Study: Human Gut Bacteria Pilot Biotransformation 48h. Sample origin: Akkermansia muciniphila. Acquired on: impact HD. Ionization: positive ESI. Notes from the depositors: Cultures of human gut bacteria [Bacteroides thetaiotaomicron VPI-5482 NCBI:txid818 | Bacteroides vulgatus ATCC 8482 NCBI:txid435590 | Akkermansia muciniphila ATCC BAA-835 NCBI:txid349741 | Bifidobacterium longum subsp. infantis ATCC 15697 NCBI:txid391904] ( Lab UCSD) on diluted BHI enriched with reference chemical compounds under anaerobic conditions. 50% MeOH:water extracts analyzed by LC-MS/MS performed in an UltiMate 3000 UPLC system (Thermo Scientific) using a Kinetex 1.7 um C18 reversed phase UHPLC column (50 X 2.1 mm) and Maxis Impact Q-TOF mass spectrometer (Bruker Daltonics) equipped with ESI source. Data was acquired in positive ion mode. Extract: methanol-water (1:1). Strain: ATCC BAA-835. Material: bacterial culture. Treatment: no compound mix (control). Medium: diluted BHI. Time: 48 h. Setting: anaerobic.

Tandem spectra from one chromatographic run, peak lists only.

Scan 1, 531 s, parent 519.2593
strong (>30%): 519.260
medium (5-30%): 517.375 176.068 123.043
weak (<5%): 517.315 237.109 181.083

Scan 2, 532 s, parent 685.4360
strong (>30%): 685.436

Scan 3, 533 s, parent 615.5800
strong (>30%): 615.581
weak (<5%): 613.560 353.191 283.121 197.079 196.996 181.086 176.068 137.063 123.041

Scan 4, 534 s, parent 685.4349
strong (>30%): 685.435

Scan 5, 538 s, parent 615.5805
strong (>30%): 615.580
weak (<5%): 613.358 443.327 271.974 251.096 239.982 237.112 235.133 209.079 193.082 176.067 153.050 123.040

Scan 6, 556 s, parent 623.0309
strong (>30%): 623.030 540.005
medium (5-30%): 558.016 541.008 477.988 475.988 455.990 415.971 413.980 393.970 353.956 331.953 125.991
weak (<5%): 602.021 494.007 457.984 351.957 287.944 248.981 184.888

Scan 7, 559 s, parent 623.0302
strong (>30%): 623.031 540.005 268.999 254.983 240.968 186.996 172.980
medium (5-30%): 558.023 541.012 477.991 475.998 455.986 415.976 331.956 266.895 255.986 244.954 228.985 214.968 200.952 184.889 173.982 158.963 104.993 90.977
weak (<5%): 457.987 413.975 404.972 333.947 329.957 291.942 271.972 257.959 252.873 226.953 187.999

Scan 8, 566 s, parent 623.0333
strong (>30%): 623.032 558.019 540.007 477.991
medium (5-30%): 541.008 475.996 455.989 415.971 413.976 393.972 353.952 351.961 331.954 289.945
weak (<5%): 457.979 395.965 373.963 333.952 291.938 287.950

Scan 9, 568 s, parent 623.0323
strong (>30%): 623.032 540.007 477.990
medium (5-30%): 558.018 541.007 475.992 455.988 415.972 413.980 393.972 331.956
weak (<5%): 478.988 457.983 395.967 353.956 351.962 269.937

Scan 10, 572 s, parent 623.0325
strong (>30%): 623.032 540.006 477.990
medium (5-30%): 558.017 541.010 475.992 457.983 455.989 415.972 413.977 393.970 351.962 331.953 289.943
weak (<5%): 559.021 353.958

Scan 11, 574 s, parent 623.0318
strong (>30%): 623.032 540.006
medium (5-30%): 558.017 541.009 477.990 475.995 455.988 415.973 413.976 393.971 331.955
weak (<5%): 457.982 351.962 287.948

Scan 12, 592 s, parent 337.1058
strong (>30%): 215.985 197.975 179.964 101.951
medium (5-30%): 337.105 258.986 257.976 256.966 217.977 216.988 200.963 199.975 198.985 196.957 178.946 168.962 164.930 155.977 152.966 150.950 137.970 134.956 129.106 119.961 110.072 107.950

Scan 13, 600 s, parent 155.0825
strong (>30%): 90.948 79.023 72.938
medium (5-30%): 150.968 142.955 132.957 116.005 113.963 108.959 100.943 70.959 63.999
weak (<5%): 131.972 115.957 106.979 82.064 78.999 73.940 61.010
